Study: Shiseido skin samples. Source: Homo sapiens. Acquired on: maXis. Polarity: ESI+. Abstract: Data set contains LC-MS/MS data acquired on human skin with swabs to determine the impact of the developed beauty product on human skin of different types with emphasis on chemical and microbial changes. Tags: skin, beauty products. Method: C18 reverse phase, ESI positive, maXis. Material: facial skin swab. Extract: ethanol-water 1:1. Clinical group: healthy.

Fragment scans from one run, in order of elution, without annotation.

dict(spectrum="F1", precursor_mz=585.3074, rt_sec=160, masses=[126.0555,130.1601,176.9787,196.1321,311.0540,351.3106,354.0758,355.8012,360.1698,367.1186,409.7125,566.2032,566.8322,585.3038], heights=[6.59,6.94,6.73,7.37,9.14,7.65,6.66,6.66,7.43,6.52,6.37,6.80,6.94,100.00])

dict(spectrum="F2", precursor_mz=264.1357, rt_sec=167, masses=[89.0573,133.0862,145.0656,149.0318,166.0813,177.1152,193.0674,197.0590,205.1194,211.1106,219.0883,240.0594,261.1149,262.1187], heights=[42.12,59.06,59.64,43.87,60.24,35.07,79.51,52.63,40.36,42.12,42.69,71.90,73.11,100.00])

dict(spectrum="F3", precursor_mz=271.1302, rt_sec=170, masses=[123.0713,161.0647,175.0950,182.1149,187.0228,193.0885,207.0312,227.1051,234.9514,249.1254,252.1249,255.0475,267.0164,271.1271], heights=[21.85,33.06,27.17,22.41,26.32,22.41,22.97,28.56,46.78,42.29,23.80,35.57,24.65,100.00])

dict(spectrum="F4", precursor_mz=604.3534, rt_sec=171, masses=[99.0415,100.0357,131.0718,133.0874,221.1413,283.1725,298.9877,330.1673,477.4286,548.6268,556.5627,587.3279,588.3345,604.3547], heights=[7.32,7.25,8.06,9.17,7.32,9.91,7.10,8.80,8.73,9.25,7.54,74.32,48.29,100.00])

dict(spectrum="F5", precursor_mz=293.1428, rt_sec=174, masses=[157.0835,158.0849,159.0976,161.0659,179.0264,183.0742,205.0967,207.0535,233.0670,240.1194,249.1110,251.0829,271.1316,293.1436], heights=[30.03,2.54,2.25,3.67,2.58,2.77,2.36,4.61,3.15,2.17,7.15,4.03,4.50,100.00])

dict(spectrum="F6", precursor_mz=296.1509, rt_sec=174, masses=[83.0892,161.0660,184.1664,189.0440,213.9961,214.9106,233.0707,235.9299,254.0584,272.1299,279.1652,281.0953,294.1599,296.1523], heights=[13.35,13.51,14.44,15.69,12.73,13.66,18.02,15.37,13.98,22.20,13.51,20.19,21.12,100.00])

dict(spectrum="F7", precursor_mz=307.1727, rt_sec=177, masses=[89.0603,133.0861,144.0772,166.0904,173.0751,177.1119,178.1218,188.0978,210.1194,221.1387,232.1308,283.1717,305.1552,307.1690], heights=[100.00,75.15,27.08,15.88,10.92,49.90,10.92,9.75,11.15,11.39,16.13,14.20,11.99,23.90])

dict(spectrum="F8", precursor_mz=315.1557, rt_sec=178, masses=[89.0632,133.0855,183.0788,189.0428,207.0514,218.0981,233.0688,240.1121,249.1174,251.0776,271.1272,277.0902,293.1420,315.1558], heights=[7.77,8.93,5.18,3.49,4.51,6.19,4.16,3.73,5.70,4.96,3.71,5.76,22.22,100.00])

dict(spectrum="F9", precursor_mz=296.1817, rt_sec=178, masses=[87.0404,89.0623,95.0911,102.0651,133.0874,177.1077,202.1109,209.0627,221.1353,237.0909,248.0272,271.0446,276.9429,283.1684], heights=[10.82,34.38,13.59,13.34,100.00,23.44,10.46,14.78,12.87,11.18,9.86,10.34,13.22,9.14])

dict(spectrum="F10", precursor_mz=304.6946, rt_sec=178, masses=[131.0818,145.0651,168.1012,191.0651,193.0559,199.1266,211.0605,214.1284,236.0895,237.0271,245.1434,272.1656,287.1973,300.1186], heights=[75.02,69.12,63.97,61.06,83.08,58.81,100.00,86.03,90.44,63.26,77.93,62.51,80.17,88.94])

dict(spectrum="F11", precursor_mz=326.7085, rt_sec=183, masses=[89.0566,121.0559,133.0874,177.1095,181.0459,192.0134,201.0766,221.1364,231.0751,232.1310,239.1446,240.0822,267.0849,297.0970], heights=[35.69,18.40,100.00,48.63,20.58,20.21,20.76,30.42,18.58,18.40,30.05,37.52,18.95,32.06])

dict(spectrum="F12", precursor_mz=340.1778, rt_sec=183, masses=[90.0661,125.0986,131.0020,133.0892,137.0574,175.1130,178.0853,209.0669,219.1022,220.0540,261.1613,311.1076,338.1519,340.1796], heights=[12.57,11.82,12.95,14.72,12.57,9.94,9.56,10.19,9.56,14.47,9.69,12.20,13.83,100.00])

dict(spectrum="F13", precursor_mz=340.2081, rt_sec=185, masses=[89.0603,107.0707,124.0794,133.0856,134.0903,146.0928,155.0981,177.1118,199.1259,221.1390,239.1485,265.1638,283.1737,327.2015], heights=[86.96,5.44,8.52,100.00,5.79,5.11,10.28,61.47,6.01,15.14,8.15,5.53,11.95,5.95])

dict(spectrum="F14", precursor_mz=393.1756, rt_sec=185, masses=[196.0896,207.0520,233.0668,251.0821,277.0962,303.1114,321.1211,337.1731,349.1700,359.1837,359.6869,370.1738,370.6741,371.1815], heights=[4.88,13.72,22.86,10.27,20.02,10.17,8.37,5.09,4.90,16.43,17.52,100.00,37.38,7.78])

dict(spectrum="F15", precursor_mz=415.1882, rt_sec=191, masses=[89.0607,90.0653,111.0430,121.0731,163.0260,191.0954,218.0929,277.0995,322.3796,359.1739,389.2552,392.1854,392.6884,393.6772], heights=[43.75,22.63,22.41,24.57,21.34,22.41,21.98,22.84,21.56,22.84,20.26,100.00,57.52,25.63])

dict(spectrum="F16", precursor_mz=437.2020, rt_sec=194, masses=[133.0864,174.0695,189.0479,207.0542,233.0670,251.0763,277.0946,370.1671,403.2092,403.7109,404.2246,414.1997,414.7006,415.2058], heights=[11.53,13.22,17.10,21.12,25.15,52.20,29.52,10.04,55.47,14.71,9.89,100.00,67.38,16.99])

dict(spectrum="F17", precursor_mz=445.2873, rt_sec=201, masses=[89.0827,103.1047,133.1156,189.0919,215.9415,225.1402,227.1624,262.1909,300.9827,379.7935,399.2566,436.8850,441.8658,442.6772], heights=[64.50,54.20,100.00,50.98,65.82,67.09,50.98,63.23,59.38,53.56,58.69,81.30,58.06,68.41])

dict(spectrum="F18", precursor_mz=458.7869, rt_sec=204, masses=[89.0594,129.0668,131.0670,133.0860,175.0947,177.1120,178.1145,183.0780,233.0744,243.0833,309.1932,367.1253,389.4164,450.2792], heights=[51.51,12.79,14.15,100.00,19.07,32.35,22.39,15.00,14.88,16.11,14.39,12.92,15.99,19.68])

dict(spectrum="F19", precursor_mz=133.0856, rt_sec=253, masses=[86.0992,113.9614,133.0881], heights=[47.47,36.88,100.00])

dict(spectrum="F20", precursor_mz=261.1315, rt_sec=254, masses=[145.0133,181.0343,205.0805,214.2369,236.8702,261.1329], heights=[11.18,3.34,13.50,2.61,3.48,100.00])

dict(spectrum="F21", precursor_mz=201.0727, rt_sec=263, masses=[112.9481,150.9770,157.0861,163.9592,201.0746], heights=[7.46,11.91,10.04,11.05,100.00])

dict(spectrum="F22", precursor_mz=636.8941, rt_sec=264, masses=[89.0610,103.0759,117.0919,133.0861,147.1014,161.1162,165.1091,177.1138,221.1365,233.0663,297.1917,375.1991,635.3664,636.8902], heights=[23.99,59.42,17.26,20.36,47.53,12.51,12.25,21.48,14.76,16.14,12.85,18.55,18.03,100.00])

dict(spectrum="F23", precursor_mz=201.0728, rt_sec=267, masses=[106.9401,123.0830,158.9672,177.0025,178.9981,182.9818,201.0728], heights=[1.59,6.45,5.88,7.10,7.38,8.03,100.00])

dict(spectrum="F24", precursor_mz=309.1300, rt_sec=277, masses=[110.0553,160.0527,196.9614,232.9342,245.0919,251.0768,255.8707,266.0385,278.1447,288.1573,299.9052,307.1189,307.1853,309.1318], heights=[13.95,17.18,13.42,15.56,22.72,12.70,17.53,22.53,28.81,25.76,16.46,15.03,12.34,100.00])

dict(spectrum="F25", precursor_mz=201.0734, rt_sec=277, masses=[132.9673,135.0488,137.1318,148.9769,159.9630,182.0837,182.9784,189.1297,201.0737], heights=[6.40,14.62,12.68,10.86,6.74,11.54,6.63,2.29,100.00])

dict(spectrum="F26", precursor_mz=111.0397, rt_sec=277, masses=[87.3647,88.0204,88.5209,90.5246,98.5092,99.5298,99.6094,101.3062,108.5367], heights=[6.48,49.66,4.32,36.72,65.48,61.13,43.92,10.08,100.00])

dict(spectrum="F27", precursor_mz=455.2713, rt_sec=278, masses=[80.0612,103.0753,117.0903,151.0896,161.1176,180.1020,191.1261,233.0637,359.1990,379.0351,441.4563,445.8743,452.7677,455.2716], heights=[8.23,16.26,18.44,6.20,7.01,6.60,9.66,5.89,6.30,6.25,6.15,7.47,10.36,100.00])

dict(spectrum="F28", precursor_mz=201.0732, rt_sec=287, masses=[134.9442,176.9824,201.0712], heights=[25.24,10.35,100.00])

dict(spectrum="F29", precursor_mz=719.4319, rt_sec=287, masses=[117.0928,134.0902,147.1004,165.1109,177.1101,191.1298,464.0300,507.2966,569.7577,596.2662,716.9465,717.4241,717.4548,719.4246], heights=[15.60,14.04,20.02,17.29,26.14,14.18,18.21,14.56,14.30,14.30,16.91,16.77,19.64,100.00])

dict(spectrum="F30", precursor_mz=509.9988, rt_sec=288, masses=[89.0607,117.0900,133.0863,255.1189,284.8361,342.1715,394.3578,420.1877,454.9363,487.2825,498.4999,503.3106,507.5047,507.9964], heights=[52.44,60.45,34.72,29.61,35.21,26.22,33.25,27.66,30.10,27.42,49.02,29.86,100.00,39.33])

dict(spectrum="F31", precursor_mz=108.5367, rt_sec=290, masses=[87.0040,98.5132,106.5183], heights=[43.38,100.00,68.60])

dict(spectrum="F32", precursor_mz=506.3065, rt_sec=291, masses=[103.0766,117.0924,127.0776,129.0894,131.1060,133.0865,147.0990,161.1170,238.1430,498.4897,503.2961,503.8181,504.3070,506.3062], heights=[18.65,6.69,2.89,3.12,2.95,9.64,12.60,5.37,4.89,3.21,7.16,7.76,8.53,100.00])

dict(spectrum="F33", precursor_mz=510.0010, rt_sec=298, masses=[90.0638,105.0941,109.1005,140.0933,221.9280,222.1614,371.8782,490.0070,498.4940,498.9813,507.4944,507.9959,508.0439,508.3326], heights=[17.72,16.99,18.91,21.57,16.99,16.69,16.39,16.39,37.67,26.59,100.00,34.57,21.12,18.02])

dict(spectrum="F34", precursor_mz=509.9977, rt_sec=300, masses=[133.0845,207.0570,247.9446,250.9212,262.1376,292.9149,354.0642,368.7707,405.1755,452.2914,494.3018,498.4945,498.9952,507.4968], heights=[22.44,10.86,12.18,13.15,13.27,11.82,10.38,11.10,11.34,14.72,11.10,38.48,26.54,100.00])

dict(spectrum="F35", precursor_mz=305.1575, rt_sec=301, masses=[108.8745,147.0430,229.1950,246.2232,299.1122,303.1398,305.1557], heights=[3.51,7.86,10.16,13.90,7.01,9.19,100.00])

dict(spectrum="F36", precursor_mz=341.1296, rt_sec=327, masses=[99.0470,136.9230,154.9299,156.9646,159.1097,172.9616,190.9525,231.0292,280.2580,287.9258,305.1629,323.1107,331.2247,341.1292], heights=[23.19,14.49,30.44,15.94,12.32,12.32,60.30,19.20,26.44,13.77,14.86,19.38,15.76,100.00])

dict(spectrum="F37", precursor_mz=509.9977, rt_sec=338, masses=[89.0588,103.0736,117.0910,133.0877,147.0986,177.1090,189.1021,211.1181,343.2339,400.1103,447.8405,498.4934,499.0044,507.5015], heights=[38.26,40.23,92.72,36.30,50.00,35.74,32.69,48.88,33.52,33.25,32.69,73.49,52.25,100.00])

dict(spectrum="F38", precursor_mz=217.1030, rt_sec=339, masses=[139.0833,160.0044,169.9509,192.9759,193.0028,215.0849,217.1024], heights=[2.47,2.61,9.20,11.26,13.88,7.56,100.00])

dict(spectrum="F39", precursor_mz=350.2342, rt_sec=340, masses=[93.0695,101.0594,140.0366,142.0352,222.8857,224.1328,263.0883,271.9249,277.8597,314.2076,318.9191,320.8867,333.1697,350.2309], heights=[13.64,10.08,100.00,13.35,9.23,11.36,9.38,10.23,13.35,7.53,14.92,10.65,9.09,80.81])

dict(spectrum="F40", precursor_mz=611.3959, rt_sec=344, masses=[103.0733,117.0907,131.1058,133.0851,147.1013,165.1004,175.1294,177.1109,212.1324,253.1667,387.2373,419.7064,447.2661,608.3889], heights=[23.32,76.66,35.62,100.00,44.51,33.01,33.98,37.94,22.17,21.02,23.49,19.70,21.84,29.22])

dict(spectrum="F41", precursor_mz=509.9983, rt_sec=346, masses=[89.0565,103.0782,133.0872,141.0734,147.0998,177.1111,191.1277,193.1538,221.0666,482.7722,489.5128,507.0652,507.5005,507.9922], heights=[21.28,55.27,55.47,25.46,48.90,35.64,33.45,22.91,23.82,22.18,25.83,24.73,100.00,35.64])

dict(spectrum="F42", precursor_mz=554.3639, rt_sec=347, masses=[83.0867,103.0743,117.0932,133.0851,147.0985,216.1391,219.1663,223.1392,313.1919,435.2330,456.8469,464.2542,512.7967,551.3082], heights=[29.00,68.99,100.00,39.99,54.79,20.36,26.12,24.33,22.52,20.90,20.72,21.62,24.15,22.34])

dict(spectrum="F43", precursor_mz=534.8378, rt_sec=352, masses=[103.0717,131.1069,133.0859,161.1132,177.1090,179.1141,321.1183,363.4461,415.8714,469.2344,470.9928,497.9637,532.3472,534.8450], heights=[19.02,17.72,51.87,33.38,49.07,16.23,25.18,18.84,18.47,17.35,18.84,18.47,19.40,100.00])

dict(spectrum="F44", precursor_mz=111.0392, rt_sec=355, masses=[79.0220,81.5197,88.0262,90.5250,96.5081,99.5302,108.5179,108.5354], heights=[23.74,18.57,17.55,72.27,20.15,100.00,21.15,25.73])

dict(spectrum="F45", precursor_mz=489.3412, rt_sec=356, masses=[117.0904,160.9883,164.9929,177.1189,264.2713,312.2140,351.0206,410.6571,449.2752,466.1553,470.3212,473.5179,487.8332,489.3394], heights=[21.92,7.90,5.79,8.10,6.06,5.99,6.26,5.99,6.06,6.74,6.95,7.15,6.13,100.00])

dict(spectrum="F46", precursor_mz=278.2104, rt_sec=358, masses=[149.1012,191.9815,208.1356,210.1347,212.9156,219.2083,230.9358,232.2010,237.0525,248.9336,260.9095,266.9550,268.9523,278.2121], heights=[9.17,10.22,7.92,10.11,15.54,9.17,8.76,6.88,7.30,9.28,10.42,6.77,8.45,100.00])

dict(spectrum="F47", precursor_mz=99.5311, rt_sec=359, masses=[79.0176,82.0151,88.0229,89.0260,96.0225], heights=[100.00,52.73,95.61,50.00,20.87])

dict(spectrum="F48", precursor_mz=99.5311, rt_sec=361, masses=[88.0230,90.5246,93.3109,97.0262], heights=[100.00,37.43,41.41,57.03])

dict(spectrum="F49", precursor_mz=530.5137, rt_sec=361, masses=[89.0605,133.0872,221.1378,233.0682,253.2220,283.1742,309.2835,309.3422,314.9873,409.1692,498.4940,507.5050,519.5172,520.2880], heights=[77.49,100.00,39.06,49.37,49.68,47.51,39.70,40.62,44.07,62.21,40.31,64.99,45.31,42.82])

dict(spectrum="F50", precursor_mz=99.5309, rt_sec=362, masses=[88.0232,90.5258,97.0335,99.5286], heights=[98.19,41.46,22.36,100.00])

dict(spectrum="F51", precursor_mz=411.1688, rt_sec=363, masses=[159.0779,161.0132,243.1611,244.1709,262.1843,280.8690,287.1907,331.2144,332.2145,349.2162,368.3665,385.0175,393.1710,411.1735], heights=[11.40,11.81,15.53,15.11,13.18,12.78,23.90,70.46,11.13,14.70,13.05,10.99,39.28,100.00])

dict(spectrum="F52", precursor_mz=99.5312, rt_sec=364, masses=[88.0226,90.5265,99.5303], heights=[16.14,40.67,100.00])

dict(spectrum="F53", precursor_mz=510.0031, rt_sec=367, masses=[95.0117,100.0814,110.1054,133.0854,187.0331,205.1479,221.1383,308.6831,418.7927,430.6984,498.4924,499.0103,507.4799,507.5208], heights=[45.48,51.12,46.24,81.59,38.35,43.99,48.49,43.99,39.48,39.09,100.00,50.39,60.16,87.21])

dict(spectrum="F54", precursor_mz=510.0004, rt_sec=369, masses=[89.0603,175.0952,227.2003,233.0769,277.0959,282.8743,438.9738,469.7386,492.2776,498.4876,498.9944,507.4976,508.0000,508.3792], heights=[40.99,24.79,20.69,23.56,21.92,19.68,19.26,23.16,20.69,52.88,21.11,100.00,25.20,21.52])

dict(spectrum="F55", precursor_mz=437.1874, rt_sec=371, masses=[227.1466,261.1733,265.1153,271.9187,329.2493,338.8908,351.8558,373.2208,401.1633,414.6995,419.1729,420.1816,422.2507,437.1888], heights=[14.73,11.98,11.25,10.78,12.94,11.74,15.69,11.98,16.53,13.17,37.01,15.33,14.14,100.00])

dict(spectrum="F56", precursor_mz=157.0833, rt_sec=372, masses=[95.0845,102.9724,124.9748,157.0827], heights=[6.88,15.84,4.20,100.00])

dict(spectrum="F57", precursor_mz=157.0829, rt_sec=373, masses=[115.9693], heights=[100.00])

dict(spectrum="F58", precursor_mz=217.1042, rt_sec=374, masses=[174.0660,197.9825,217.1074], heights=[10.99,6.44,100.00])

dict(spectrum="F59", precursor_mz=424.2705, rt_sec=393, masses=[89.0568,133.0858,177.1095,232.1344,239.1525,265.1663,283.1732,329.1836,329.6944,366.1562,421.2688,421.7693,422.7651,424.2714], heights=[4.54,8.19,3.30,2.71,3.39,2.50,2.85,3.60,5.02,2.50,5.58,7.43,5.89,100.00])

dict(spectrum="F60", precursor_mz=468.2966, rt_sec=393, masses=[99.0790,166.0898,211.0700,251.0734,308.8568,341.8299,379.2026,404.8290,410.7426,425.2071,451.3646,455.0266,466.3042,468.2977], heights=[75.15,75.15,67.09,51.66,89.94,57.71,60.40,59.08,49.66,58.40,64.45,49.66,69.78,100.00])
